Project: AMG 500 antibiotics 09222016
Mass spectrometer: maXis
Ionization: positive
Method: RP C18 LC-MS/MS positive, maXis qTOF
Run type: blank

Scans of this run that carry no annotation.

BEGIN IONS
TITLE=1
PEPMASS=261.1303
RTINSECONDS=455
261.132 100
125.900 17
259.116 13
END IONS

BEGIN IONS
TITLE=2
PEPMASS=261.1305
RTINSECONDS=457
261.133 100
167.144 14
END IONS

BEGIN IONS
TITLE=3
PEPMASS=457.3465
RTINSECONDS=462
457.342 100
454.438 23
190.095 16
186.100 14
135.116 12
165.086 12
347.183 11
439.303 11
87.042 11
181.123 11
270.318 11
147.117 10
437.422 9
455.316 9
187.036 8
272.874 8
289.146 8
437.449 8
END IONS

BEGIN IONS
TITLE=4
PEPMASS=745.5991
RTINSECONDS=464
745.595 100
311.295 6
309.280 4
283.264 3
742.346 2
603.532 2
742.502 2
297.278 2
308.186 2
579.245 2
144.102 2
743.694 2
97.103 2
135.119 2
200.121 2
727.239 1
451.385 1
577.531 1
END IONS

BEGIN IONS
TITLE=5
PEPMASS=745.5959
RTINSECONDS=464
745.594 100
311.307 4
283.264 3
309.280 2
95.086 2
99.082 2
157.123 2
313.247 2
137.134 2
177.090 2
252.040 2
430.105 2
743.787 2
103.055 2
273.182 2
118.093 2
93.070 2
116.843 2
END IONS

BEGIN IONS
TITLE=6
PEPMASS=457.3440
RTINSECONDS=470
457.348 100
454.411 10
455.416 10
206.163 10
455.303 10
93.069 10
355.915 9
277.193 9
454.339 9
395.213 8
147.077 7
88.043 7
455.232 7
409.413 6
437.412 6
169.094 6
167.126 6
437.090 6
END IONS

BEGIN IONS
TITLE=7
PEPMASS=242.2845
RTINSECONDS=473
242.284 100
186.063 12
END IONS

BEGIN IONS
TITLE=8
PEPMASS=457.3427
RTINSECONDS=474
457.342 100
455.333 11
313.281 8
455.365 7
455.295 7
311.289 6
184.131 6
321.281 5
277.222 5
454.336 4
270.313 4
437.421 4
289.151 3
END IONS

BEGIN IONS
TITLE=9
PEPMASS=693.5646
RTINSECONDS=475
693.564 100
283.264 8
309.279 5
551.505 2
284.271 1
310.285 1
691.609 1
123.117 1
299.255 1
117.089 1
691.444 1
552.532 1
81.031 1
END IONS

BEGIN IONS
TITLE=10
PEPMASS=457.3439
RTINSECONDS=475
457.344 100
455.328 17
188.810 15
261.166 11
87.041 10
185.146 10
271.321 9
149.136 9
183.123 9
419.248 9
273.181 8
339.279 8
205.057 7
435.902 7
437.421 7
411.274 7
396.154 7
184.134 6
END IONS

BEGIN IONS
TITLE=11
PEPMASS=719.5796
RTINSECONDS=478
719.580 100
309.281 11
577.522 3
578.515 2
310.280 1
283.263 1
284.275 1
285.270 1
81.071 1
716.624 1
95.082 1
115.073 1
END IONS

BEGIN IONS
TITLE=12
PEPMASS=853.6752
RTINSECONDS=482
853.674 100
284.268 4
311.295 4
283.263 3
849.720 3
312.299 2
808.006 1
850.734 1
313.302 1
597.438 1
117.091 1
END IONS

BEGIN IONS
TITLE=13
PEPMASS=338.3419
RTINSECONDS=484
338.338 100
83.085 26
95.082 26
100.074 23
223.216 23
321.309 18
303.309 17
226.222 16
153.166 14
184.166 14
85.098 14
137.133 13
225.224 12
79.055 12
163.148 11
282.284 11
109.104 11
254.223 11
END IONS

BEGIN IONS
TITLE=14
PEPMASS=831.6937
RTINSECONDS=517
311.295 100
283.264 96
312.300 22
284.268 22
117.090 10
END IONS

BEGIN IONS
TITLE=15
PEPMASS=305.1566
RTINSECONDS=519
305.157 100
303.142 26
171.141 18
303.310 13
87.041 13
246.158 9
303.264 8
END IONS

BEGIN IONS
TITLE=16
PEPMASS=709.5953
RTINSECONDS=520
709.598 100
706.608 14
707.583 11
175.134 4
117.095 4
283.265 3
108.086 3
416.367 3
297.270 3
309.277 2
89.053 2
398.400 2
425.343 2
284.269 2
269.229 2
194.111 2
122.098 2
696.630 2
END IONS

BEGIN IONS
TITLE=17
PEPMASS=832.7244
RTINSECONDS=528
832.724 100
311.293 40
283.266 20
309.281 7
312.297 7
284.271 6
87.044 4
117.091 4
830.696 3
108.087 2
285.265 2
313.297 2
99.083 2
828.650 2
155.111 2
132.073 2
END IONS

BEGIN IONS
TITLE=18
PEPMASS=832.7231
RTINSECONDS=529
832.726 100
311.296 35
283.262 20
312.301 16
284.268 12
117.092 5
175.131 4
115.082 2
303.269 2
99.078 2
284.023 2
131.079 2
186.148 2
830.722 2
173.127 2
118.084 2
248.258 2
331.210 2
END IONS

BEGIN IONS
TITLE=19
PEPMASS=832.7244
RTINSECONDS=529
832.725 100
311.294 38
283.265 25
312.296 8
309.284 4
830.711 3
175.135 2
313.305 2
176.134 2
99.079 2
829.712 2
117.089 2
END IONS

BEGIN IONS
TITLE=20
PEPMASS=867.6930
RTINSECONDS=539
867.692 100
593.276 25
533.252 18
592.265 8
461.237 8
311.300 8
460.226 7
505.225 7
312.302 6
459.216 5
865.691 5
594.282 5
298.280 5
446.207 4
534.256 4
863.737 4
117.089 3
175.135 3
END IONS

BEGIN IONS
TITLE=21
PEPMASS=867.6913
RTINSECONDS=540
867.689 100
593.273 17
533.252 13
461.232 8
594.279 8
865.707 7
311.296 6
298.282 6
864.760 5
312.298 5
297.281 5
459.222 4
175.130 4
460.223 3
462.230 3
534.256 3
89.060 3
433.231 3
END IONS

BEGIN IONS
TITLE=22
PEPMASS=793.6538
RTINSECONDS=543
793.654 100
312.301 3
311.294 3
283.263 1
313.302 1
509.382 1
END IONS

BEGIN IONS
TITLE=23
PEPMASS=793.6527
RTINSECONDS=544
793.652 100
311.294 3
312.299 2
284.267 1
313.302 1
283.262 1
117.089 1
END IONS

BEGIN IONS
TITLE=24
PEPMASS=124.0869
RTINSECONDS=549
124.085 100
83.060 12
END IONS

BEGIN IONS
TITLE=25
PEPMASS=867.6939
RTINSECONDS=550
867.690 100
297.285 3
311.294 2
593.280 2
863.751 2
312.295 2
117.098 1
589.240 1
737.684 1
311.258 1
407.299 1
594.284 1
370.341 1
298.285 1
327.167 1
863.102 1
250.045 1
295.270 1
END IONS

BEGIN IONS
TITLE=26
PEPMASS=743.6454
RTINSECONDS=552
311.295 100
283.265 99
284.267 19
312.298 18
END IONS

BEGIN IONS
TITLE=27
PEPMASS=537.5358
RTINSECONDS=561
282.281 100
537.541 66
299.309 50
281.294 31
300.315 13
283.283 9
213.160 7
81.072 5
159.118 5
133.102 4
119.085 4
95.087 4
121.103 4
END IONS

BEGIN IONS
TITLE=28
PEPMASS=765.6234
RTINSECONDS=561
765.625 100
311.296 2
283.265 1
END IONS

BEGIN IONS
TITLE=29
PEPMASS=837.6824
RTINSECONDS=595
837.680 100
311.295 3
312.297 3
313.297 1
835.713 1
834.684 1
553.406 1
256.271 1
501.803 1
833.736 1
525.356 1
578.575 1
680.454 1
718.601 1
463.253 1
680.611 1
END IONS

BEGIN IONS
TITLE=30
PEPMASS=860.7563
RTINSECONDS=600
860.756 100
311.296 28
312.296 7
283.268 2
312.262 1
483.361 1
337.323 1
175.134 1
309.279 1
262.204 1
289.702 1
END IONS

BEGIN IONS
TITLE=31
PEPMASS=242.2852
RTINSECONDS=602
242.286 100
117.052 22
95.048 19
161.133 11
END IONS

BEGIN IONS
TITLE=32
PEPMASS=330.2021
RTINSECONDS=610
124.087 100
207.125 75
165.114 44
148.090 39
230.139 22
208.122 15
330.201 13
232.127 11
189.117 11
254.085 10
166.098 9
207.100 9
206.913 9
102.052 9
288.215 9
236.879 6
END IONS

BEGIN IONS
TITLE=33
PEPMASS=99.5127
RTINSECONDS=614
97.009 100
98.007 30
88.007 19
92.947 10
79.997 8
74.937 8
96.010 8
77.998 5
END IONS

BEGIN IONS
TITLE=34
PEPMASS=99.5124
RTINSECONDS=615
97.010 100
88.004 44
96.009 16
87.004 16
98.007 14
78.999 5
END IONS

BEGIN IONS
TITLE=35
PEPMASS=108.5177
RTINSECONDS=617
96.010 100
97.010 83
87.004 61
95.011 27
100.006 16
88.955 14
94.011 13
86.008 11
98.002 10
105.014 6
END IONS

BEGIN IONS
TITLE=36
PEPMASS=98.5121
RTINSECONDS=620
96.008 100
87.005 49
95.012 15
96.037 11
88.006 10
90.944 8
77.999 8
89.948 5
END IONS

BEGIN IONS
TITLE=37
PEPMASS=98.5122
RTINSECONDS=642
87.004 100
96.010 57
77.998 28
74.954 11
END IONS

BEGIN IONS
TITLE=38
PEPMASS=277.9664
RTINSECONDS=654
231.933 100
213.922 83
203.939 41
253.876 32
169.926 23
168.928 20
201.923 19
185.936 19
183.909 17
204.950 17
198.901 15
213.881 14
197.895 13
202.937 13
211.927 13
171.934 11
236.960 11
212.989 10
END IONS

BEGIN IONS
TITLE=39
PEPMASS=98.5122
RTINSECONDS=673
96.010 100
87.006 98
98.512 60
86.006 36
END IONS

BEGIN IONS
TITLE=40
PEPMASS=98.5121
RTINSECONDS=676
96.010 100
87.003 69
86.006 25
95.012 24
90.943 16
END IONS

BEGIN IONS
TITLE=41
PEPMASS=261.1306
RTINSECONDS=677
261.129 100
258.184 19
246.141 15
88.952 14
218.871 13
100.952 10
233.960 10
216.048 8
219.869 7
END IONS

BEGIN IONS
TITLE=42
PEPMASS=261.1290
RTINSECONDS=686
261.126 100
183.076 10
254.883 10
197.422 6
END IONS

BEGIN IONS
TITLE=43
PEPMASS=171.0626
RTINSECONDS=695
171.059 100
147.952 6
END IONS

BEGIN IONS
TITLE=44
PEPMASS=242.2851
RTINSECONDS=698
242.286 100
85.103 17
100.120 16
202.103 15
85.067 15
169.201 9
225.040 7
END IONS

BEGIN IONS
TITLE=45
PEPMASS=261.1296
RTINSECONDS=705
261.126 100
206.143 9
236.878 8
259.116 8
84.901 6
213.979 6
252.954 4
131.074 2
END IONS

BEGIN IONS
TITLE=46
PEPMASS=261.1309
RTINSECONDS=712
261.128 100
231.881 13
259.114 12
164.098 11
219.881 11
161.000 5
END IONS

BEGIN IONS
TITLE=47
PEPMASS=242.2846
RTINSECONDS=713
242.287 100
225.230 8
121.100 7
226.182 7
85.102 7
157.094 7
END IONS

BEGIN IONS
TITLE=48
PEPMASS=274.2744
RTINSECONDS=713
274.277 100
257.264 29
88.075 23
229.985 14
256.272 13
END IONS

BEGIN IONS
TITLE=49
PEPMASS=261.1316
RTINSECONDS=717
261.129 100
95.086 10
209.882 8
259.194 5
END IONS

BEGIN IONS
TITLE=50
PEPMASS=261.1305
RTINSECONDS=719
261.130 100
161.135 12
245.093 12
END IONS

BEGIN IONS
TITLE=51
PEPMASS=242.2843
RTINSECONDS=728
242.286 100
85.100 12
85.063 4
83.090 4
227.876 4
102.127 3
99.112 3
END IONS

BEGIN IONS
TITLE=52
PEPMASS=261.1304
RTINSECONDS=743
261.128 100
175.132 11
124.087 11
209.048 10
159.075 7
226.893 6
END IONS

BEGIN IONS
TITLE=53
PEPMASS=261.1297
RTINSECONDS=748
261.132 100
138.991 14
144.907 14
208.884 11
259.113 11
173.869 11
121.089 7
END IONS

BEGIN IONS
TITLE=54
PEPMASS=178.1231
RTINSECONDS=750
178.121 100
119.049 20
146.958 15
91.054 14
117.936 9
135.909 9
155.974 8
END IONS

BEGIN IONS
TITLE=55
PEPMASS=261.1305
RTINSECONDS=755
261.131 100
250.906 11
83.085 11
175.078 11
249.910 10
190.882 9
227.926 9
238.884 8
87.043 7
213.969 7
219.878 7
226.883 6
237.896 5
END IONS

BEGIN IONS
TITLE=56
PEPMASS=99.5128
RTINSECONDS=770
96.009 100
87.004 79
97.010 54
88.002 13
89.943 13
END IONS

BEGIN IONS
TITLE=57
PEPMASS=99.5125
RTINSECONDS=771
97.010 100
96.010 88
87.005 53
88.005 35
90.947 6
96.974 5
END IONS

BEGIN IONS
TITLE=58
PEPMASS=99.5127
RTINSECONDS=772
97.009 100
96.007 45
87.003 38
89.002 16
78.000 16
97.050 8
98.002 7
79.019 6
END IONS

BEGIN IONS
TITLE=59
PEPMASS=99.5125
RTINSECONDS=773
97.010 100
87.004 78
96.009 66
88.005 34
92.950 10
87.092 9
98.006 8
END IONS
